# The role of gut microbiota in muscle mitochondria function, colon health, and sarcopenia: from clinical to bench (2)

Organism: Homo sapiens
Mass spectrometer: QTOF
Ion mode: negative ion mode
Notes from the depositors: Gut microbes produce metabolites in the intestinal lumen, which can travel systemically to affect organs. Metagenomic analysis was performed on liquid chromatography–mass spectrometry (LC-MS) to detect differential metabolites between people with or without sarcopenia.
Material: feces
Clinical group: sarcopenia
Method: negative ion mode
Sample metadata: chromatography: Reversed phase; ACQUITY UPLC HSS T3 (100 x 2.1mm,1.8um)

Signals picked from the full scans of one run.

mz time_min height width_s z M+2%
257.924 12.71 4.2e2 33 - -
983.990 12.71 3.9e2 29 - -
162.893 12.71 3.4e2 5 - -
234.871 12.71 3.0e2 11 - -
238.888 12.72 7.7e2 24 - -
152.917 12.72 5.2e2 23 - -
115.921 12.72 4.5e2 12 - -
406.741 12.72 3.5e2 11 - -
336.857 12.73 6.4e2 17 - -
196.885 12.73 5.8e2 12 - -
346.814 12.73 4.6e2 21 - -
212.900 12.73 4.3e2 24 - -
450.789 12.73 4.2e2 10 - -
218.905 12.73 3.9e2 17 - -
179.882 12.74 1.1e3 15 - -
287.830 12.74 6.8e2 16 - -
259.838 12.74 3.0e2 6 - -
195.876 12.74 2.6e2 5 - -
384.760 12.75 5.3e2 15 - -
272.828 12.75 4.0e2 13 - -
245.843 12.75 3.7e2 11 - -
80.957 12.75 3.0e2 3 - -
332.837 12.75 3.7e2 8 - -
393.893 12.75 3.5e2 8 - -
265.919 12.75 3.1e2 10 - -
374.805 12.76 6.5e2 23 - -
87.926 12.76 4.4e2 38 - -
472.770 12.76 3.5e2 7 - -
209.903 12.77 3.1e2 9 - -
358.840 12.77 2.9e2 4 - -
383.755 12.79 3.0e2 6 - -
503.702 12.80 4.9e2 20 - -
167.905 12.80 4.4e2 16 - -
251.845 12.80 3.1e2 3 - -
352.823 12.81 9.2e2 17 - -
218.886 12.81 4.7e2 17 - -
178.962 12.82 5.2e2 4 - -
314.874 12.83 5.6e2 18 - -
390.771 12.83 3.9e2 18 - -
345.808 12.83 3.2e2 9 - -
248.845 12.84 6.7e2 20 - -
95.952 12.84 3.6e2 17 - -
367.788 12.84 6.4e2 18 - -
226.824 12.84 3.6e2 25 - -
249.840 12.85 5.4e2 20 - -
180.831 12.85 5.0e2 49 - -
113.989 12.86 4.0e2 17 - -
270.829 12.90 1.0e3 26 - -
250.846 12.90 3.1e2 3 - -
389.769 12.92 6.8e2 27 - -
200.945 12.94 3.8e2 22 - -
188.854 12.94 6.4e2 46 - -
238.890 12.95 4.9e2 8 - -
118.942 12.95 2.8e2 4 - -
329.841 12.96 6.7e2 31 - -
203.857 12.96 4.2e2 36 - -
405.827 12.97 3.8e2 17 - -
245.843 12.98 3.9e2 7 - -
305.797 12.99 5.5e2 42 - -
198.808 12.99 4.1e2 18 - -
225.931 13.00 4.6e2 5 - -
223.823 13.00 3.6e2 23 - -
221.825 13.03 6.5e2 12 - -
981.015 13.04 3.2e2 6 - -
172.881 13.04 3.0e2 11 - -
181.938 13.06 3.4e2 4 - -
245.866 13.10 7.3e2 50 - -
405.827 13.10 2.7e2 4 - -
185.878 13.13 3.2e2 6 - -
955.970 13.13 2.7e2 4 - -
157.863 13.15 4.1e2 46 - -
981.016 13.15 3.6e2 8 - -
305.881 13.16 2.8e2 3 - -
255.822 13.19 3.3e2 10 - -
226.824 13.20 3.1e2 3 - -
208.930 13.20 2.8e2 4 - -
257.819 13.21 4.2e2 34 - -
216.880 13.23 2.8e2 6 - -
181.938 13.25 3.2e2 17 - -
221.825 13.26 5.5e2 9 - -
217.860 13.28 3.0e2 6 - -
198.808 13.28 2.9e2 5 - -
223.824 13.29 3.2e2 6 - -
1036.993 13.30 2.8e2 4 - -
393.892 13.32 3.7e2 13 - -
147.946 13.32 3.0e2 5 - -
204.863 13.34 2.9e2 3 - -
281.248 13.34 2.2e2 3 - -
223.822 13.35 3.8e2 17 - -
255.821 13.36 3.9e2 3 - -
203.858 13.37 3.4e2 7 - -
87.926 13.41 3.9e2 8 - -
194.956 13.43 2.9e2 4 - -
117.020 13.43 3.1e2 6 - -
166.834 13.47 2.9e2 6 - -
113.989 13.47 2.9e2 4 - -
203.857 13.48 3.5e2 8 - -
180.831 13.48 2.9e2 11 - -
1036.992 13.49 2.8e2 6 - -
147.946 13.50 2.4e2 3 - -
192.932 13.51 2.6e2 2 - -
305.798 13.52 3.3e2 5 - -
255.821 13.53 4.3e2 25 - -
183.878 13.53 3.2e2 15 - -
393.893 13.53 3.0e2 5 - -
87.926 13.53 2.7e2 7 - -
246.870 13.54 2.2e2 6 - -
292.897 13.55 2.9e2 10 - -
81.953 13.56 3.1e2 4 - -
197.766 13.58 4.4e2 3 - -
514.892 13.60 2.9e2 3 - -
208.930 13.61 4.0e2 23 - -
150.938 13.62 3.0e2 6 - -
59.015 13.63 3.2e2 3 - -
139.873 13.63 3.3e2 5 - -
168.913 13.63 2.5e2 7 - -
955.967 13.65 3.4e2 9 - -
124.891 13.68 4.4e2 36 - -
204.863 13.68 3.2e2 13 - -
195.906 13.68 3.8e2 44 - -
157.863 13.68 2.9e2 15 - -
185.876 13.70 4.4e2 45 - -
203.857 13.70 3.1e2 13 - -
255.860 13.71 3.0e2 5 - -
329.842 13.71 2.8e2 5 - -
305.797 13.73 2.7e2 5 - -
393.893 13.73 3.0e2 9 - -
143.991 13.75 3.7e2 3 - -
270.915 13.77 2.8e2 3 - -
59.015 13.80 3.4e2 16 - -
183.878 13.80 3.3e2 9 - -
139.873 13.82 3.3e2 15 - -
129.936 13.83 2.9e2 6 - -
247.867 13.87 3.2e2 4 - -
223.822 13.88 3.1e2 6 - -
217.860 13.88 3.1e2 6 - -
514.892 13.88 2.7e2 4 - -
305.798 13.91 2.5e2 4 - -
192.932 13.94 3.2e2 8 - -
